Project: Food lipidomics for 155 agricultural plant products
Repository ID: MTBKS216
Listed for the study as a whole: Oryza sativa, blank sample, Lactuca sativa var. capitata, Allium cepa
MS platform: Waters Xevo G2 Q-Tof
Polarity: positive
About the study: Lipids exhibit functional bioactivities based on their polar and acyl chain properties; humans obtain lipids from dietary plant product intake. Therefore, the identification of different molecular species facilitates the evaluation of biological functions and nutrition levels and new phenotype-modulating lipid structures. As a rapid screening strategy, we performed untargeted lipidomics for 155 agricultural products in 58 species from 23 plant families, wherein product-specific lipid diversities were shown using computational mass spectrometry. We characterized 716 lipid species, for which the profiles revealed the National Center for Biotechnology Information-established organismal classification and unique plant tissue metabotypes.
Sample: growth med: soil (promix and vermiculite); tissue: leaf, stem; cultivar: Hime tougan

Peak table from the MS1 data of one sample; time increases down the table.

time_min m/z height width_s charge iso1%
9.80 114.0964 4.4e2 3 - -
9.80 1090.9331 3.9e2 4 - -
9.81 1023.8858 1.7e3 8 - -
9.81 1109.7461 7.6e2 5 - -
9.81 716.5161 3.8e2 5 - -
9.82 712.5030 6.0e2 5 - -
9.82 907.8354 5.9e2 5 - -
9.82 906.8396 5.8e2 6 - -
9.82 129.1023 5.1e2 9 - -
9.82 279.1573 4.1e2 3 - -
9.82 715.5084 4.1e2 8 - -
9.83 1024.9188 5.1e2 4 - -
9.83 139.1271 3.9e2 3 - -
9.83 1091.9256 3.7e2 3 - -
9.84 147.9298 1.0e3 5 - -
9.84 1049.9256 7.3e2 4 - -
9.84 155.1181 5.7e2 3 - -
9.84 907.8586 5.6e2 4 - -
9.84 982.8735 4.9e2 5 - -
9.84 172.1675 3.6e2 6 - -
9.84 1112.7763 3.2e2 4 - -
9.85 819.8171 3.8e2 4 - -
9.86 780.5462 3.4e2 2 - -
9.86 894.5411 5.9e2 12 - -
9.86 892.5344 4.6e2 4 - -
9.86 716.5268 3.9e2 5 - -
9.87 142.1213 5.7e2 3 - -
9.87 807.7882 4.6e2 2 - -
9.87 170.1511 4.0e2 2 - -
9.87 910.8254 5.4e2 3 - -
9.87 279.1563 4.6e2 2 - -
9.87 906.8551 6.5e2 3 - -
9.87 338.3395 3.5e2 2 - -
9.88 536.4364 1.2e3 8 - -
9.88 806.7950 7.9e2 3 - -
9.88 758.5493 6.4e2 2 - -
9.88 392.2771 4.8e2 2 - -
9.88 199.1679 4.0e2 9 - -
9.88 1064.9322 3.9e2 2 - -
9.88 217.1092 3.4e2 2 - -
9.88 872.5840 8.4e2 5 - -
9.88 719.4723 3.2e2 2 - -
9.89 170.1291 1.4e3 8 - -
9.89 714.4964 8.5e2 6 - -
9.89 125.1078 4.2e2 8 - -
9.89 149.9308 1.2e3 14 - -
9.89 688.4705 7.4e2 7 - -
9.89 893.5413 6.6e2 3 - -
9.89 690.4842 5.4e2 2 - -
9.89 820.8203 3.9e2 2 - -
9.89 1427.9655 3.5e2 2 1 110
9.90 910.8527 9.8e2 2 - -
9.90 427.3748 4.8e2 4 - -
9.90 1429.9624 4.8e2 2 - -
9.90 691.5015 4.6e2 4 - -
9.90 338.3328 3.8e2 2 - -
9.90 911.8208 5.3e2 3 - -
9.90 575.5054 4.1e2 2 - -
9.90 199.1725 3.8e2 4 - -
9.91 167.0324 4.5e2 2 - -
9.91 712.4750 4.8e2 6 - -
9.91 183.1496 7.0e2 2 - -
9.91 397.3807 6.5e2 4 - -
9.91 910.8269 5.6e2 4 - -
9.92 147.9320 1.2e3 8 - -
9.92 149.0236 1.1e3 9 - -
9.92 712.4925 6.1e2 5 - -
9.92 911.8446 5.6e2 3 - -
9.92 139.1235 5.4e2 5 - -
9.92 171.1380 5.3e2 2 - -
9.92 848.8167 3.1e2 2 - -
9.92 710.4878 7.3e2 1 - -
9.92 129.1041 4.5e2 4 - -
9.92 893.5240 4.2e2 2 - -
9.92 990.7074 3.7e2 1 - -
9.93 688.4949 9.5e2 4 - -
9.93 933.8333 5.8e2 2 - -
9.93 137.1072 5.0e2 6 - -
9.93 142.1242 4.2e2 4 - -
9.93 188.9573 1.2e3 17 - -
9.93 832.8140 5.1e2 2 - -
9.93 170.1544 3.2e2 3 - -
9.93 199.1678 3.2e2 1 - -
9.94 1502.4215 4.4e2 4 - -
9.94 988.7052 4.0e2 6 - -
9.94 691.5077 3.8e2 3 - -
9.94 718.5294 3.1e2 2 - -
9.94 125.1069 7.2e2 7 - -
9.94 710.4599 5.2e2 1 - -
9.94 901.8318 3.2e2 2 - -
9.95 155.1188 5.8e2 1 - -
9.95 301.2169 4.5e2 3 - -
9.95 689.4930 4.4e2 3 - -
9.95 974.8801 4.0e2 3 - -
9.95 1061.9130 3.2e2 1 - -
9.95 183.1474 9.4e2 7 - -
9.95 142.1211 4.9e2 3 - -
9.95 118.0866 3.5e2 2 - -
9.95 871.5722 1.6e3 9 - -
9.95 894.8541 4.5e2 1 - -
9.95 780.7800 3.5e2 2 - -
9.96 893.5402 1.1e3 2 - -
9.96 688.4847 9.4e2 10 - -
9.96 941.8963 7.0e2 2 - -
9.96 183.1514 6.4e2 3 - -
9.96 1500.4174 6.0e2 4 - -
9.96 151.1224 5.9e2 3 - -
9.96 392.2919 5.5e2 3 - -
9.96 1502.4035 4.2e2 4 - -
9.96 940.8727 1.8e3 3 - -
9.96 932.8560 1.3e3 6 - -
9.96 1499.3911 5.1e2 3 - -
9.96 719.4481 3.4e2 3 - -
9.97 939.8629 1.1e3 5 - -
9.97 926.8604 5.7e2 3 1 56
9.97 128.1071 1.1e3 6 - -
9.98 858.8110 1.5e3 5 - -
9.98 941.8789 8.2e2 2 1 51
9.98 149.0232 8.1e2 1 - -
9.98 987.6960 4.9e2 5 - -
9.98 1498.3936 4.6e2 3 - -
9.98 121.1220 3.1e2 3 - -
9.99 858.8000 1.7e3 2 - -
9.99 895.5301 6.1e2 1 - -
9.99 860.8110 5.9e2 4 - -
9.99 536.4161 5.5e2 2 - -
9.99 893.5669 5.5e2 2 - -
9.99 714.5051 5.3e2 2 - -
9.99 934.8695 3.2e2 4 - -
9.99 758.5633 8.4e2 3 - -
9.99 926.8753 6.0e2 3 - -
9.99 932.8418 3.1e2 2 - -
9.99 958.8622 6.6e2 1 1 82
9.99 893.5223 6.0e2 3 - -
9.99 872.5887 5.9e2 5 - -
9.99 756.7229 3.5e2 3 - -
10.00 536.4367 1.1e3 5 - -
10.00 653.6920 7.7e2 3 - -
10.00 199.1685 3.1e2 3 - -
10.00 714.5227 4.3e2 2 - -
10.00 635.6684 4.0e2 4 - -
10.00 207.1670 3.2e2 1 - -
10.00 279.1518 3.2e2 4 - -
10.01 940.8544 8.0e2 2 - -
10.01 941.8924 6.2e2 2 - -
10.01 301.2193 4.5e2 2 - -
10.01 892.5324 4.5e2 2 - -
10.01 894.8353 4.2e2 1 - -
10.01 871.5910 8.7e2 3 - -
10.01 792.7891 8.3e2 2 - -
10.01 932.8711 4.7e2 1 - -
10.01 920.8599 3.7e2 2 - -
10.02 858.7784 9.1e2 2 - -
10.02 392.2855 7.0e2 2 - -
10.02 652.6947 1.5e3 5 1 53
10.02 257.2477 7.0e2 3 - -
10.02 858.8272 9.1e2 1 - -
10.02 690.5036 8.7e2 3 - -
10.02 149.9342 8.0e2 1 - -
10.02 958.8780 6.9e2 3 - -
10.02 125.1094 5.1e2 3 - -
10.02 279.1611 4.0e2 4 - -
10.02 810.7550 3.9e2 3 - -
10.02 635.6455 3.3e2 2 - -
10.03 849.8380 1.0e3 3 - -
10.03 695.4491 3.7e2 3 - -
10.03 792.7786 1.1e3 1 - -
10.03 893.5533 7.8e2 2 - -
10.03 851.8613 5.3e2 2 - -
10.04 859.7924 7.5e2 2 - -
10.04 575.4849 3.9e2 2 - -
10.04 114.0926 7.5e2 5 - -
10.04 139.1220 6.2e2 1 - -
10.04 782.5431 5.4e2 3 - -
10.04 427.3760 4.8e2 3 - -
10.04 392.2908 4.4e2 2 - -
10.05 190.9567 1.1e3 1 - -
10.05 899.8475 9.6e2 2 - -
10.05 691.7136 5.8e2 2 - -
10.05 758.5775 4.7e2 2 - -
10.05 716.5138 5.0e2 6 - -
10.05 717.4433 3.6e2 3 - -
10.05 766.6410 3.4e2 3 - -
10.06 851.8407 7.4e2 3 - -
10.06 546.5241 3.4e2 2 - -
10.06 872.5777 8.9e2 4 - -
10.06 155.1202 5.2e2 2 - -
10.06 959.8591 3.3e2 2 - -
10.06 545.5086 9.0e2 4 - -
10.06 537.4267 5.4e2 3 - -
10.06 1148.9761 3.3e2 4 - -
10.06 219.1707 3.2e2 2 - -
10.07 690.4984 6.0e2 2 - -
10.07 712.4913 5.4e2 6 - -
10.07 199.1731 3.3e2 3 - -
10.07 714.4757 4.5e2 2 - -
10.08 690.7196 8.7e2 2 - -
10.08 536.4455 6.6e2 3 - -
10.08 450.3594 3.7e2 4 - -
10.08 118.0882 3.5e2 3 - -
